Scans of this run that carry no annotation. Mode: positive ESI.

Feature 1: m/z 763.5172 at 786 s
# mz;Relative intensity (%)
101.0713;33
146.9830;5
164.0082;6
184.0724;100
185.0752;10
760.5909;5
761.5849;4

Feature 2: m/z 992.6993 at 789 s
# mz;Relative intensity (%)
153.0486;7
163.0737;6
169.0859;5
198.0896;8
267.1481;5
325.1657;9
326.1693;11
327.1388;9
327.1778;41
328.1670;6
329.1563;39
329.1949;15
330.1513;14
330.3328;9
332.1780;5
333.1266;9
333.1965;7
519.1682;5
567.3339;6
621.2661;6
663.4581;6
664.4495;9
686.4488;13
717.3981;6
725.5535;8
782.5519;5
907.5125;5
992.7025;100

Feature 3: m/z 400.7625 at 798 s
# mz;Relative intensity (%)
181.0543;5
184.0731;100
185.0803;5
256.0001;16
256.1313;4
258.0078;5
264.2658;10
274.0088;5
293.1508;7
334.1683;5
370.2462;11
371.2473;9
388.2509;7

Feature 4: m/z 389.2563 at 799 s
# mz;Relative intensity (%)
99.0419;9
109.1118;9
113.0573;8
125.0023;7
157.0144;8
167.0345;8
168.0085;8
174.0157;7
184.0738;100
185.0760;10
187.0013;7
190.0206;8
220.0621;8
222.9637;7
223.0998;7
226.0225;8
237.9794;10
243.0192;9
247.0520;8
251.9669;8
256.0079;12
275.9901;8
284.1818;8
284.7800;8
298.0576;8
361.1739;8
375.2504;9
376.2002;7

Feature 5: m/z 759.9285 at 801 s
# mz;Relative intensity (%)
138.0529;5
168.0653;10
184.0725;100
185.0759;9
186.0795;8
204.0870;18
256.0783;5
264.2668;10
274.0916;49
275.0945;5
292.1038;11
337.2708;4
339.2839;6
366.1393;36
367.1420;8
502.4964;4
520.5104;22
521.5147;11
577.5149;5
657.2380;5
682.5568;4

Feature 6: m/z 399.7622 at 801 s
# mz;Relative intensity (%)
95.0850;6
102.0899;6
109.0995;7
125.0006;11
184.0733;100
185.0792;6
188.9230;7
196.9276;7
213.9585;9
247.2387;6
248.0540;6
256.0017;79
257.9998;8
264.2670;6
274.0077;9
287.1392;5
293.1641;6
294.1588;6
295.1422;5
319.1787;5
336.1730;7
355.1819;6
370.2438;20
376.1042;5
379.2480;22
379.7470;6
387.2549;5
388.2519;8

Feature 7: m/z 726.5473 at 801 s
# mz;Relative intensity (%)
131.0870;9
146.9798;27
184.0728;100
185.0773;8
203.1805;13
269.2248;10
279.2681;21
337.2712;73
338.2740;16
339.2875;57
340.2887;9
361.2707;75
362.2744;32
363.2846;15
364.2584;37
390.2745;9
392.2899;21
542.4914;67
543.4998;20
583.5031;21
585.5201;12
586.5228;13
587.5408;14
589.5472;11
666.4778;40
667.4865;34
668.4870;10
726.5571;18

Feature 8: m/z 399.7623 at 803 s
# mz;Relative intensity (%)
93.0711;8
94.0672;6
95.0855;6
104.1155;6
153.1116;5
163.0107;7
184.0727;100
193.0490;5
213.9535;6
214.9399;12
237.9877;11
254.0055;7
256.0038;60
264.2686;22
265.2677;9
274.0135;21
275.0223;10
327.1589;6
335.1633;6
337.1810;5
347.1983;7
358.3396;7
370.2477;35
370.7425;7
371.7587;6
379.2470;19
379.7508;7
388.2548;7

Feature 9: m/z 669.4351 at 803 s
# mz;Relative intensity (%)
138.0525;100
139.0620;20
168.0646;75
169.0737;16
184.0793;15
186.0766;25
187.0859;12
204.0875;46
204.1385;11
264.2662;87
265.2679;22
282.2738;14
283.2839;14
366.1415;43
367.1383;19
516.8578;14
583.8315;10
600.6162;12
610.5845;10
612.6041;25
614.6161;17
619.9577;12
630.6165;44
631.6157;37
632.6319;12
644.3748;11
651.5843;12
667.5261;25

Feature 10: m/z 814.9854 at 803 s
# mz;Relative intensity (%)
168.0654;9
184.0731;100
185.0782;6
204.0860;8
274.0886;12
292.1024;9
366.1383;14
629.5455;9
630.6130;6
811.6619;6
812.6387;6

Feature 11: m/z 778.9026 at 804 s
# mz;Relative intensity (%)
184.0746;66
264.2639;10
337.2722;9
361.2711;22
362.2752;9
366.1398;13
387.2870;18
389.3034;39
390.2795;10
392.2922;19
420.3207;8
520.5116;15
624.3448;9
633.3551;100
633.8571;93
634.3549;41
634.8665;19
635.3488;9
637.5504;18
639.5690;10
641.5820;10
695.1845;15
769.9030;12
770.3967;10
775.6343;12
776.5693;15
776.6448;9
778.9058;17

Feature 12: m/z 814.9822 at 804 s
# mz;Relative intensity (%)
138.0524;4
184.0724;100
185.0752;7
186.0753;4
204.0851;8
274.0881;11
292.1050;6
366.1347;10
627.5267;8
629.5505;10
630.6158;5
631.5615;4
812.6155;6

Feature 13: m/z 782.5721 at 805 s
# mz;Relative intensity (%)
138.0548;5
168.0647;6
184.0731;100
185.0733;6
264.2666;15
265.2701;4
361.2723;7
363.2864;5
389.3034;13
390.3101;4
520.5073;8
633.3582;10
633.8540;16
634.3635;7

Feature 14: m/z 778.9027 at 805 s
# mz;Relative intensity (%)
184.0726;55
264.2657;16
361.2717;29
362.2729;7
363.2868;8
366.1339;7
387.2820;19
388.2908;10
389.3049;30
390.3096;7
392.2871;13
420.3210;8
520.5064;16
591.5311;8
624.3539;10
624.8537;9
633.3528;100
633.8524;74
634.3558;26
634.8522;10
637.5505;17
639.5660;14
695.1928;11
769.8886;10
770.3889;10
776.5439;9
776.6391;11
778.9053;21

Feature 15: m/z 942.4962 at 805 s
# mz;Relative intensity (%)
168.0636;11
173.1308;8
179.0301;8
201.1239;8
204.0866;41
270.1818;16
274.0901;43
292.0994;27
366.1368;100
367.1376;15
454.1458;14
455.1631;10
520.4996;29
521.5019;34
528.1915;26
569.2170;13
602.5823;13
620.5991;11
627.5356;14
657.2338;96
658.2365;24
660.2820;11
731.2617;13
742.5861;9
779.4341;15
844.6190;9
862.6231;13
942.4932;9

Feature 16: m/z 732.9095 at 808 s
# mz;Relative intensity (%)
86.0959;6
120.0828;6
129.1042;4
157.1096;4
175.1185;8
184.0733;90
191.1795;4
307.2980;5
339.2883;100
340.2928;39
392.2916;32
393.3000;8
420.0618;5
462.2910;8
544.3344;6
546.3258;5
589.5554;27
590.5483;13
591.5644;13
592.5781;9
605.5471;4
728.0301;4
728.6542;4
728.9126;5
729.5904;7
730.5278;6
730.5804;18
732.9076;54

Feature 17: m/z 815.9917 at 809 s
# mz;Relative intensity (%)
138.0510;5
173.1367;5
184.0722;100
185.0777;8
186.0769;8
204.0865;16
205.0874;7
264.2672;5
274.0916;25
275.0928;8
292.1024;9
293.1102;8
366.1407;25
368.1448;7
559.3113;5
627.5292;11
629.5466;16
630.5608;7
630.6139;10
631.5563;6
631.6185;5
632.6340;11
657.2281;5
668.2969;5
746.6380;5
813.4320;6
813.6181;6
813.6839;21

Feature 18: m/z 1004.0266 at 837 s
# mz;Relative intensity (%)
132.9868;7
209.0737;6
451.3512;6
469.3641;8
659.7136;5
700.6956;5
712.5033;6
714.8087;5
728.8090;10
757.2442;5
764.8660;5
800.8174;7
816.6883;5
828.7493;7
843.2172;4
853.0198;5
907.0153;6
913.6971;4
943.8684;5
943.9910;100
944.0881;5
945.0062;19
945.9701;4

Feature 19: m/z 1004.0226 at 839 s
# mz;Relative intensity (%)
250.0861;6
414.0924;7
650.8184;6
709.6639;8
732.8623;5
772.7767;6
791.8708;5
798.5921;7
839.7194;11
842.8195;5
852.4218;8
880.7955;5
887.5115;6
914.4822;8
922.0020;5
943.9929;100
944.0757;12
944.1467;8
944.9879;21
945.9825;7

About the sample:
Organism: Homo sapiens
Instrument: maXis
Study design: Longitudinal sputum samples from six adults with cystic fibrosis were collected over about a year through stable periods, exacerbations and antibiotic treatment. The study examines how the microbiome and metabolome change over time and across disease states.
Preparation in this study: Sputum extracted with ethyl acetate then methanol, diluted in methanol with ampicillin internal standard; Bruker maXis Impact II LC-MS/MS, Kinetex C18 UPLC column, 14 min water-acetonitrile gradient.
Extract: ethyl acetate and methanol
Method: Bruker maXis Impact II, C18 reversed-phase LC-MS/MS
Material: sputum
Clinical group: cystic fibrosis
Dataset: Longitudinal CF Sputum Samples
Tags: Cystic Fibrosis
